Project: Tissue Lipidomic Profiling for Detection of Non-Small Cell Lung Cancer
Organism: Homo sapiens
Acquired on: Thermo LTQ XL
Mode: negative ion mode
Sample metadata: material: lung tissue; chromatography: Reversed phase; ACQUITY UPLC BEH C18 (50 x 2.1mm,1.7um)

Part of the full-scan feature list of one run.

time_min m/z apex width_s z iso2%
6.99 873.4591 1.1e5 34 - -
6.99 222.0415 1.1e5 8 - -
6.99 193.0345 6.8e4 13 - -
7.01 839.5546 1.4e5 31 - -
7.01 696.4975 1.3e5 25 - -
7.01 191.0353 5.3e4 44 - -
7.04 760.5499 2.5e5 18 - -
7.04 598.5059 2.1e5 12 1 -
7.04 865.5633 1.2e5 36 - -
7.04 158.0812 7.9e4 14 - -
7.04 226.0363 7.3e4 42 - -
7.06 117.0192 8.9e4 12 - -
7.06 159.0189 8.2e4 24 - -
7.06 208.0256 6.9e4 31 - -
7.06 188.0093 6.4e4 13 - -
7.06 367.2641 5.1e4 9 - -
7.08 255.8437 9.3e4 40 - -
7.08 210.0303 6.1e4 10 - -
7.08 215.8371 6.1e4 35 - -
7.10 864.5602 5.3e5 54 - -
7.10 947.5505 6.7e4 15 - -
7.10 205.0514 5.7e4 12 - -
7.12 782.4967 1.2e5 18 - -
7.12 111.0186 7.4e4 34 - -
7.12 126.0183 5.5e4 11 - -
7.14 118.0033 2.6e5 74 - -
7.14 325.1844 7.8e4 39 - -
7.14 180.0303 5.0e4 19 - -
7.16 219.0415 1.5e5 44 - -
7.16 109.9982 1.1e5 64 - -
7.16 774.4637 8.9e4 15 - -
7.16 362.7145 7.4e4 38 - -
7.16 661.5579 5.2e4 30 - -
7.19 808.5121 1.3e5 38 - -
7.19 250.1448 6.7e4 32 - -
7.21 165.0193 9.2e4 21 - -
7.21 532.9254 8.0e4 40 - -
7.21 193.3850 7.2e4 37 - -
7.21 113.0230 6.4e4 40 - -
7.21 271.2280 5.7e4 14 - -
7.23 207.0503 1.4e5 65 - -
7.23 1116.6560 1.1e5 42 - -
7.23 896.5776 9.6e4 12 1 -
7.23 360.7148 8.0e4 37 - -
7.23 192.0305 7.3e4 28 - -
7.23 130.0497 5.8e4 37 - -
7.23 251.0571 5.3e4 10 - -
7.23 819.5193 4.9e4 24 - -
7.25 132.0190 4.5e5 28 - -
7.25 193.0231 1.6e5 74 - -
7.25 117.0192 1.1e5 5 - -
7.25 187.0250 1.1e5 55 - -
7.25 163.9072 8.7e4 44 - -
7.25 186.0665 6.4e4 20 - -
7.25 209.0661 5.1e4 5 - -
7.27 956.6183 3.0e5 41 1 -
7.27 248.0575 1.4e5 52 - -
7.27 169.0145 1.1e5 53 - -
7.27 249.9779 7.3e4 8 - -
7.27 963.6001 6.3e4 20 - -
7.27 204.0296 6.2e4 7 - -
7.27 700.9077 6.2e4 22 - -
7.27 296.0682 5.3e4 19 - -
7.27 123.0187 5.1e4 17 - -
7.29 1115.6505 1.7e5 46 - -
7.29 922.6037 9.8e4 19 - -
7.29 191.1069 8.5e4 30 - -
7.29 137.0344 6.7e4 25 - -
7.29 759.5187 6.4e4 12 - -
7.29 189.0408 5.0e4 10 - -
7.30 762.5644 3.8e5 21 1 -
7.30 884.5694 1.7e5 23 - -
7.30 219.0453 1.0e5 20 - -
7.30 260.0577 7.8e4 15 - -
7.30 166.0400 7.6e4 32 - -
7.30 744.5633 7.3e4 15 - -
7.30 148.0141 7.0e4 21 - -
7.30 118.0285 6.8e4 20 - -
7.30 233.0466 5.4e4 25 - -
7.30 149.0232 5.0e4 28 - -
7.34 955.6143 5.2e5 47 - -
7.34 1117.6587 7.0e4 5 - -
7.34 177.0396 6.2e4 37 - -
7.34 199.0252 5.9e4 25 - -
7.36 171.0663 7.9e4 49 - -
7.36 218.0465 6.4e4 17 - -
7.36 182.0086 6.1e4 25 - -
7.38 141.0195 4.5e5 11 - -
7.38 217.0479 4.2e5 29 - -
7.38 156.0556 1.2e5 28 - -
7.38 191.0278 6.3e4 11 - -
7.38 162.0662 6.2e4 30 - -
7.38 234.0417 5.9e4 31 - -
7.40 864.6111 2.2e5 25 1 -
7.40 161.0444 2.1e5 31 - -
7.40 895.5706 1.7e5 28 - -
7.40 207.0671 1.1e5 47 - -
7.40 351.0741 1.0e5 22 - -
7.40 173.0810 6.1e4 59 - -
7.40 187.0139 5.8e4 13 - -
7.40 170.0461 5.0e4 17 - -
7.40 207.0408 5.0e4 17 - -
7.40 140.0341 4.9e4 15 - -
7.41 242.1758 1.1e5 25 - -
7.41 404.1048 9.0e4 15 - -
7.41 136.0504 7.9e4 27 - -
7.41 189.0073 7.7e4 34 - -
7.41 147.0301 7.5e4 12 - -
7.41 225.0610 6.4e4 38 - -
7.43 118.0397 1.0e5 59 - -
7.43 160.0142 8.3e4 62 - -
7.43 176.0457 6.8e4 24 - -
7.43 147.0552 6.0e4 26 - -
7.45 121.0394 2.4e5 48 - -
7.45 148.0505 1.3e5 26 - -
7.45 342.1124 1.2e5 26 - -
7.45 791.5950 7.6e4 20 - -
7.45 209.0660 6.7e4 9 - -
7.45 899.5674 5.7e4 12 - -
7.45 152.0342 5.5e4 15 - -
7.49 881.6115 3.0e5 17 - -
7.49 293.1758 2.0e5 36 - -
7.49 109.0393 1.4e5 46 - -
7.49 244.0673 1.3e5 22 - -
7.49 752.5232 7.1e4 15 - -
7.49 193.0510 6.9e4 43 - -
7.49 210.0414 5.4e4 13 - -
7.49 185.0348 5.1e4 24 - -
7.50 316.7391 1.7e5 45 - -
7.50 144.0555 1.4e5 37 - -
7.50 132.0554 1.1e5 18 - -
7.50 183.0667 8.2e4 9 - -
7.50 135.0551 5.3e4 18 - -
7.52 318.7372 1.1e5 12 - -
7.52 768.5518 1.1e5 24 - -
7.52 120.0190 9.9e4 40 - -
7.52 249.0419 7.5e4 38 - -
7.52 308.9842 6.3e4 19 - -
7.52 104.0240 6.1e4 13 - -
7.54 132.0190 3.9e5 11 - -
7.54 325.0777 2.6e5 41 - -
7.54 871.5723 1.4e5 35 - -
7.54 221.0463 1.2e5 48 - -
7.54 842.5910 1.1e5 21 - -
7.54 145.0508 9.1e4 17 - -
7.54 882.6150 8.9e4 22 - -
7.54 307.0672 6.7e4 25 - -
7.54 211.0618 5.7e4 18 - -
7.54 205.0512 5.1e4 9 - -
7.54 275.0689 5.0e4 11 - -
7.56 815.6005 4.8e5 17 - -
7.56 279.0528 3.8e5 32 - -
7.56 371.1366 2.2e5 28 1 -
7.56 380.0884 1.6e5 30 - -
7.56 455.1023 8.3e4 16 - -
7.56 182.0462 7.6e4 46 - -
7.56 695.4657 6.2e4 10 - -
7.56 194.0350 5.6e4 29 - -
7.58 381.0845 5.4e5 32 1 -
7.58 290.0688 1.5e5 30 - -
7.58 278.0565 1.0e5 32 - -
7.58 265.0735 7.6e4 46 - -
7.58 134.8934 7.4e4 26 - -
7.58 149.9934 5.7e4 26 - -
7.58 217.0154 5.3e4 25 - -
7.60 224.8030 2.6e5 36 - -
7.60 1064.6300 2.4e5 14 1 -
7.60 278.0929 2.0e5 25 - -
7.60 790.5009 1.5e5 17 - -
7.60 280.0926 1.0e5 28 - -
7.60 671.4667 9.2e4 13 - -
7.60 168.0557 7.2e4 7 - -
7.60 370.1404 6.9e4 24 - -
7.60 225.0123 6.4e4 40 - -
7.60 367.2643 6.3e4 24 - -
7.60 150.0297 5.7e4 39 - -
7.60 158.0713 5.5e4 17 - -
7.62 323.0792 1.1e5 13 - -
7.62 824.5826 8.2e4 18 - -
7.62 187.0617 5.8e4 31 - -
7.64 249.0784 1.3e5 41 - -
7.64 159.0301 1.2e5 9 - -
7.64 265.1479 1.1e5 8 - -
7.64 139.0058 9.6e4 68 - -
7.64 189.0408 7.9e4 10 - -
7.64 145.0031 7.8e4 14 - -
7.64 177.0296 7.1e4 49 - -
7.64 142.0497 6.8e4 38 - -
7.64 193.0345 6.2e4 21 - -
7.64 189.0296 5.3e4 15 - -
7.64 139.0137 5.3e4 31 - -
7.64 164.0455 5.1e4 13 - -
7.66 132.0191 4.0e5 15 - -
7.66 163.0251 2.5e5 46 - -
7.66 226.8008 1.9e5 37 - -
7.66 134.8637 1.2e5 8 - -
7.66 791.5060 1.2e5 16 - -
7.66 123.9007 1.2e5 12 - -
7.66 737.5234 1.1e5 10 - -
7.66 117.0193 1.0e5 28 - -
7.66 763.5971 8.3e4 12 - -
7.66 195.0666 7.9e4 26 - -
7.66 249.9779 7.3e4 17 - -
7.66 191.0454 6.2e4 32 - -
7.66 135.0551 5.0e4 5 - -
7.68 128.0088 2.4e5 43 - -
7.68 112.9818 1.3e5 6 - -
7.68 163.0027 9.5e4 22 - -
7.68 212.0459 8.9e4 12 - -
7.68 179.0553 7.4e4 19 - -
7.68 145.0395 7.3e4 34 - -
7.68 170.0460 6.5e4 8 - -
7.68 237.0414 5.4e4 18 - -
7.70 626.5370 1.6e5 10 - -
7.70 145.6285 1.5e5 12 - -
7.70 171.0190 1.2e5 75 - -
7.70 696.4886 1.2e5 7 - -
7.70 778.4987 1.1e5 9 - -
7.70 149.0345 7.5e4 19 - -
7.72 141.0195 5.4e5 51 - -
7.72 575.4820 5.3e5 20 - -
7.72 459.0598 1.4e5 28 - -
7.72 823.5899 1.2e5 15 - -
7.72 184.0507 1.1e5 48 - -
7.72 159.0660 7.8e4 34 - -
7.72 198.0301 7.3e4 57 - -
7.72 175.0250 6.0e4 47 - -
7.74 136.8617 8.2e4 17 - -
7.75 621.5218 3.5e5 17 1 -
7.75 112.9820 3.3e5 22 - -
7.75 634.5234 1.2e5 18 - -
7.77 769.5356 1.5e5 23 - -
7.77 174.0300 8.1e4 55 - -
7.79 147.0290 1.1e5 32 - -
7.79 195.0303 8.9e4 30 - -
7.79 822.4373 6.6e4 7 - -
7.81 180.6296 1.6e5 24 - -
7.81 700.4976 1.2e5 17 - -
7.83 822.5878 1.7e5 22 - -
7.83 179.0351 6.7e4 36 - -
7.85 782.5730 3.9e5 21 - -
7.85 726.5260 3.6e5 16 - -
7.85 836.5060 3.1e5 9 - -
7.85 768.5357 3.0e5 39 - -
7.85 748.4589 1.5e5 22 - -
7.85 143.0239 1.2e5 21 - -
7.85 303.2329 8.4e4 23 - -
7.85 162.0299 7.3e4 26 - -
7.87 183.0303 1.9e5 60 - -
7.87 115.9193 1.5e5 33 - -
7.87 255.2328 9.7e4 37 - -
7.87 180.8805 7.1e4 23 - -
7.89 778.6379 3.3e5 13 1 -
7.89 747.5707 1.6e5 9 - -
7.89 777.9634 9.4e4 9 - -
7.91 752.5224 4.7e5 11 1 -
7.91 930.6079 4.3e5 18 1 -
7.91 803.5787 3.7e5 15 - -
7.91 194.6416 1.9e5 29 - -
7.91 118.9912 1.6e5 22 - -
7.91 108.0189 1.1e5 24 - -
7.93 133.0129 3.6e5 51 - -
7.93 625.5168 2.0e5 14 - -
7.93 837.5105 1.8e5 16 - -
7.93 193.8890 1.4e5 13 - -
7.93 194.1398 6.6e4 10 - -
7.95 194.8925 1.1e5 24 - -
7.95 785.5147 8.5e4 50 - -
7.97 609.5299 3.1e5 17 - -
7.97 821.5621 2.2e5 20 - -
7.97 598.4978 2.0e5 16 - -
7.97 778.4662 1.7e5 26 - -
7.97 862.5193 9.6e4 14 - -
7.98 899.5654 2.8e5 15 1 -
7.98 890.5756 2.5e5 15 - -
7.98 819.5200 1.8e5 7 - -
8.00 823.5500 4.2e5 16 - -
8.00 778.4990 1.7e5 15 1 -
8.02 744.5554 4.3e5 26 - -
8.02 897.5870 2.2e5 14 - -
8.02 675.4977 2.1e5 9 - -
8.02 158.9744 1.9e5 45 - -
8.02 759.5184 1.1e5 16 - -
8.02 325.1845 1.1e5 15 - -
8.02 203.1379 9.8e4 11 - -
8.04 672.4976 1.9e5 21 - -
8.04 339.2000 1.0e5 20 - -
8.04 201.1456 9.7e4 28 - -
8.06 702.5165 3.0e5 9 - -
8.06 812.4805 1.9e5 8 - -
8.06 825.5548 1.7e5 7 - -
8.06 851.5623 1.3e5 18 - -
8.06 775.4555 1.2e5 14 - -
8.06 147.0288 9.9e4 9 - -
8.06 201.3964 6.0e4 22 - -
8.08 752.5528 2.1e5 15 - -
8.08 827.5667 1.7e5 9 - -
8.08 702.5451 1.7e5 14 - -
8.08 745.5608 1.5e5 28 - -
8.08 707.5234 1.3e5 10 - -
8.08 217.0155 1.0e5 37 - -
8.08 758.4985 9.4e4 15 - -
8.08 200.0459 7.7e4 53 - -
8.10 777.6036 4.4e5 23 - -
8.10 728.5235 3.4e5 17 1 -
8.10 875.5677 1.7e5 18 - -
8.10 175.0606 6.6e4 37 - -
8.12 758.5354 7.7e4 20 - -
8.14 701.5129 5.4e5 15 - -
8.14 865.5797 4.8e5 16 1 -
8.14 801.6130 4.3e5 20 - -
8.14 796.5496 3.2e5 16 - -
8.14 906.6074 1.4e5 13 - -
8.16 746.5365 3.4e5 12 - -
8.16 715.5747 9.9e4 20 - -
8.16 671.4674 9.2e4 16 - -
8.16 774.9455 6.7e4 17 - -
8.16 153.0294 4.9e4 10 - -
8.18 828.6329 2.1e5 17 - -
8.18 122.0346 1.5e5 77 - -
8.18 598.5172 1.3e5 8 - -
8.18 174.0300 9.2e4 52 - -
8.18 117.0189 9.1e4 6 - -
8.18 703.5498 7.2e4 12 - -
8.19 802.6145 2.1e5 18 1 -
8.19 733.5404 1.3e5 7 - -
8.19 171.0190 1.2e5 29 - -
8.19 859.5356 1.0e5 9 - -
8.19 150.0297 8.2e4 43 - -
8.19 110.0233 6.1e4 17 - -
8.21 133.0395 1.6e5 42 - -
8.21 143.0352 1.5e5 53 - -
8.21 162.0298 9.2e4 12 - -
8.21 145.0396 9.0e4 51 - -
8.21 341.1257 8.0e4 39 - -
8.21 775.9480 7.0e4 14 - -
8.21 123.0187 6.9e4 43 - -
8.21 159.0553 5.6e4 21 - -
8.23 827.6282 3.1e5 17 - -
8.23 132.8666 2.2e5 46 - -
8.23 571.4975 8.4e4 6 - -
8.23 177.0398 7.6e4 7 - -
8.23 826.5980 6.3e4 18 - -
8.25 159.0301 1.3e5 43 - -
8.25 205.0347 8.9e4 36 - -
8.25 922.5793 8.5e4 23 - -
8.25 193.0511 7.3e4 38 - -
8.25 240.9264 6.0e4 12 - -
8.25 191.0352 5.5e4 38 - -
8.25 179.0553 5.1e4 14 - -
8.25 144.9906 5.0e4 10 - -
8.27 581.5266 4.4e5 17 - -
8.27 222.0416 8.6e4 65 - -
8.27 199.0617 7.9e4 17 - -
8.27 225.0413 6.8e4 60 - -
8.27 829.6355 6.8e4 12 - -
8.27 532.9252 6.1e4 7 - -
8.27 218.0465 5.4e4 47 - -
8.29 119.0237 3.6e5 46 - -
8.29 812.5808 2.3e5 17 - -
8.29 189.0409 7.8e4 50 - -
8.29 795.5181 7.2e4 12 - -
8.29 172.0143 6.9e4 15 - -
8.29 111.0186 6.6e4 40 - -
8.29 844.5635 5.7e4 6 - -
8.29 195.0500 5.7e4 12 - -
8.29 129.0544 5.2e4 17 - -
8.31 878.5908 8.8e4 18 - -
8.31 173.0347 8.0e4 40 - -
8.31 289.0554 6.8e4 23 - -
8.31 113.0230 6.0e4 70 - -
8.31 215.0566 5.8e4 22 - -
8.31 932.6192 5.4e4 7 - -
8.31 216.0308 5.0e4 13 - -
8.31 186.0664 4.8e4 16 - -
8.33 745.5009 2.0e5 39 - -
8.33 169.0509 1.4e5 38 - -
8.33 212.0459 6.4e4 51 - -
8.33 239.0572 6.1e4 33 - -
8.33 210.0303 5.7e4 6 - -
8.33 206.0464 5.6e4 32 - -
8.33 210.0413 5.5e4 9 - -
8.33 250.1446 5.1e4 15 - -
8.35 173.0459 1.2e5 52 - -
8.35 296.0681 7.8e4 31 - -
8.35 184.0619 7.4e4 15 - -
8.35 139.0137 5.1e4 24 - -
8.35 199.0252 5.0e4 14 - -
8.37 225.0123 1.4e5 28 - -
8.37 830.5248 1.2e5 24 - -
8.37 185.0348 6.4e4 45 - -
8.37 370.1405 5.9e4 12 - -
8.39 132.0190 4.1e5 35 - -
8.39 157.0509 1.9e5 38 - -
8.39 820.5631 1.7e5 25 - -
8.39 771.5738 1.4e5 10 - -
8.39 239.0281 1.3e5 33 - -
8.39 859.6170 8.3e4 12 - -
8.39 701.5348 8.0e4 12 - -
8.39 273.0607 6.5e4 32 - -
